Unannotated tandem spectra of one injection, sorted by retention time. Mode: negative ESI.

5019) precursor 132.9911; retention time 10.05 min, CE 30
68.9946|100
112.9847|32
115.0028|4
115.9197|16

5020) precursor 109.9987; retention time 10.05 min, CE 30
70.1216|9
85.3542|10
87.2995|11
106.2973|9
109.9987|100

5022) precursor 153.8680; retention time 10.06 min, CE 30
85.0032|72
87.9995|41
127.0254|100
131.8528|10
153.8676|85

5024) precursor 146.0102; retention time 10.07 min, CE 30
61.9872|100

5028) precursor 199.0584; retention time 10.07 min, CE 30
61.9871|100
162.8385|4
164.8357|6
165.0946|8
165.1465|3

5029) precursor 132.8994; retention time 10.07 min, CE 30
68.9946|100
112.9845|29
115.0028|4
115.9199|23
132.8996|50

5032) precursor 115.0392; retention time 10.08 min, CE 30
68.9947|13
71.0125|57
71.0490|55
97.9305|15
99.9249|100

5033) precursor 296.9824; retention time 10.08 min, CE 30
59.9074|18
68.9944|49
112.9848|100
165.0944|28

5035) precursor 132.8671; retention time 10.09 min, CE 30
68.9946|83
71.0128|3
112.9845|28
115.9200|16
132.8671|100

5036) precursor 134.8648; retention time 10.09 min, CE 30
99.9247|27
134.8650|100

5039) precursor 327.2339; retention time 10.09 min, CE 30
59.0126|51
96.0072|5
165.0934|8
177.1652|7
229.1964|20
283.2445|100
297.8137|5
327.2328|61

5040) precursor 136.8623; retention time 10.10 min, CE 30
66.0084|5
93.0336|8
99.9248|26
109.0512|6
124.9272|5
136.8624|100

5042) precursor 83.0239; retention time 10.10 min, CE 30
53.2226|4
56.0557|4
62.3130|4
68.4493|4
83.0241|100

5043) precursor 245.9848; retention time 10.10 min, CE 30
61.9872|100
165.0897|18
165.1023|11
165.1492|12

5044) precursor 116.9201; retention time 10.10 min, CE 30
66.0085|27
73.0281|5
90.0086|12
99.9248|100
100.9251|12

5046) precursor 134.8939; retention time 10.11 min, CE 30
84.0089|1
99.9247|3
102.0551|1
112.1521|1
134.8939|100

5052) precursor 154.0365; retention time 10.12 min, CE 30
57.0736|7
82.8688|8
85.0033|77
87.9993|40
122.1150|9
127.0255|100
130.9603|8
154.0368|12

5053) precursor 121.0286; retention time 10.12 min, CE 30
61.9871|21
63.9815|10
79.0030|12
93.0337|14
108.8746|12
121.0285|100

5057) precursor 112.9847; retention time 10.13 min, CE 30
68.9946|100
112.9848|3

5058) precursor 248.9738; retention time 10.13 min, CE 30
127.0979|18
165.0940|26
211.8089|19
243.0956|17
248.9749|100

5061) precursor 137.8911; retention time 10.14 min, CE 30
66.9017|5
76.9815|5
93.0341|6
96.9590|11
108.0207|25
137.8913|100

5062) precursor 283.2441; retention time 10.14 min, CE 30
68.0243|81
165.1029|93
165.1489|100
212.7536|95

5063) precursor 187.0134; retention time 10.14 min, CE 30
77.1057|36
125.0969|93
128.0224|44
144.0073|48
165.0953|100

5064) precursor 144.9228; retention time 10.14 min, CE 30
62.9876|7
64.0166|6
79.9227|5
80.9947|56
94.0034|8
115.9200|100

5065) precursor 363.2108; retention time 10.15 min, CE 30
54.3691|37
57.5019|31
61.4859|42
82.1928|39
84.6020|42
92.6280|100
114.0340|51
144.4621|51
165.0920|75
222.9830|44
224.5976|47

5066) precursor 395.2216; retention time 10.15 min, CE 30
54.2566|46
55.7222|48
59.3884|66
80.4046|56
94.3685|54
165.0989|100
199.1663|59

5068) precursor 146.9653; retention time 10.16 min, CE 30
61.9872|100

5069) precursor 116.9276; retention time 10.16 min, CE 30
66.0086|9
73.0283|1
90.0087|4
99.9248|28
100.9249|4
116.9277|100

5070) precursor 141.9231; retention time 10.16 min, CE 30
99.9249|100
100.9252|4
109.9333|10
141.9231|7

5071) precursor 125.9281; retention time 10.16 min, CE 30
59.7037|3
88.4946|3
107.3125|3
125.9280|100

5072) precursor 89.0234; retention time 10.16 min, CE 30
66.7819|6
89.0235|100

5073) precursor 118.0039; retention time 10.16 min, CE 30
66.0086|100
100.9248|4
118.0040|14

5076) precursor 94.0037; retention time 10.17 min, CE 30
60.8052|81
60.9066|79
66.0837|86
84.4755|91
94.0032|100

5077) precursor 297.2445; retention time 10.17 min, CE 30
68.9945|59
112.9847|100
165.0924|17
165.1441|13
180.2313|11
248.9394|11
251.2392|20
297.2456|58

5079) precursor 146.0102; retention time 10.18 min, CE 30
61.9872|100
146.0106|3

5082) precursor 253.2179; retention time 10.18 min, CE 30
51.9522|2
56.9954|1
165.0989|3
242.1903|2
253.2182|100

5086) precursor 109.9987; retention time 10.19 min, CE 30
52.2822|7
56.4584|8
57.6551|8
109.9987|100

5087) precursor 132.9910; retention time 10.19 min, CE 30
68.9946|100
112.9847|30
115.9197|27

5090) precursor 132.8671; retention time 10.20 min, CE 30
68.9946|68
112.9850|22
115.9201|17
132.8672|100

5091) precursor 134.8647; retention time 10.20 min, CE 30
99.9253|30
134.8651|100

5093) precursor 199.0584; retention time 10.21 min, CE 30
61.9871|100
165.0918|4

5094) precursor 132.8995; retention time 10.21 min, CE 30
68.9946|100
112.9847|33
115.0031|4
115.9203|24
132.8995|70

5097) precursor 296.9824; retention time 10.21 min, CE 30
68.9946|53
112.9846|100
165.0499|9
165.1020|14
165.1501|12
251.2389|16

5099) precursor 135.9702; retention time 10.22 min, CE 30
65.0134|12
66.0084|26
80.9635|13
93.0197|20
93.0335|13
99.9245|16
100.9252|12
135.9705|100

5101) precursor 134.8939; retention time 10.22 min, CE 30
99.9247|4
134.8940|100

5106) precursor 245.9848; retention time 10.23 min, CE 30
56.3669|5
61.5954|5
61.9872|100
116.6153|5
165.0972|8
165.1100|7
176.6860|6

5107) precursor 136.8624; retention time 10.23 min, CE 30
66.0083|9
90.0499|6
93.0332|8
99.9246|36
107.0524|6
136.8625|100

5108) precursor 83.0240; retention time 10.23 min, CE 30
66.9580|9
68.0557|3
69.8828|4
83.0240|100

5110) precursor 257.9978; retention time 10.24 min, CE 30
96.8908|24
165.0982|38
165.1498|27
198.1283|24
237.9923|100

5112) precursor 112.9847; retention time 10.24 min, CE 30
68.9946|100

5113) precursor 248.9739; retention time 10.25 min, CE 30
54.8990|11
60.8875|11
165.1008|25
165.1546|15
192.1548|15
248.9744|100

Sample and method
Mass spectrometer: Thermo Q Exactive Orbitrap
Method: negative mode, reversed phase
Run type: pooled QC
This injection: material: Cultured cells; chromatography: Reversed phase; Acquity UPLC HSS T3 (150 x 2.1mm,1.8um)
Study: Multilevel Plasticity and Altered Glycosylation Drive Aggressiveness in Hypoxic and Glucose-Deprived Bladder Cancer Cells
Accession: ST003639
